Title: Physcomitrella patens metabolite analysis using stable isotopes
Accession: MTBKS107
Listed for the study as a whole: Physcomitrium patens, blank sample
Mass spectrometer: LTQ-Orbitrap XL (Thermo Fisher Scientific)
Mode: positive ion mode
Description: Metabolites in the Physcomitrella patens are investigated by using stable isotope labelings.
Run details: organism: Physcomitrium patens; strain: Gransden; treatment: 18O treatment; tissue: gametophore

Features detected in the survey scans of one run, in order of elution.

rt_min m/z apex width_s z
5.76 193.930 2.3e4 14 -
5.76 578.239 2.3e4 10 -
5.76 188.650 2.3e4 26 -
5.76 146.869 2.2e4 6 -
5.76 283.009 2.2e4 10 -
5.76 578.399 2.1e4 33 -
5.76 188.654 2.0e4 12 -
5.76 422.159 1.7e4 8 -
5.76 480.887 1.7e4 10 -
5.79 266.135 8.1e4 5 -
5.79 462.089 6.8e4 7 -
5.79 465.139 5.4e4 7 -
5.79 134.048 5.4e4 8 -
5.79 665.039 5.4e4 13 -
5.79 380.986 5.0e4 10 -
5.79 611.208 4.2e4 7 -
5.79 667.240 4.2e4 7 -
5.79 527.055 4.1e4 8 -
5.79 253.103 3.8e4 8 -
5.79 452.107 3.6e4 5 -
5.79 700.100 3.6e4 12 -
5.79 417.138 3.5e4 5 -
5.79 273.119 2.9e4 8 -
5.79 643.196 2.5e4 7 -
5.79 578.484 2.1e4 13 -
5.79 231.027 1.9e4 10 -
5.82 502.156 1.6e5 7 -
5.82 185.032 1.3e5 10 -
5.82 600.133 1.0e5 7 -
5.82 404.179 7.0e4 5 -
5.82 380.095 5.3e4 10 -
5.82 258.115 5.1e4 12 -
5.82 258.104 4.1e4 12 -
5.82 218.042 4.1e4 8 -
5.82 686.121 3.3e4 5 -
5.82 319.069 3.2e4 8 -
5.82 333.070 2.2e4 8 -
5.82 567.062 2.0e4 12 -
5.82 253.092 1.9e4 7 -
5.85 393.127 1.4e5 8 1
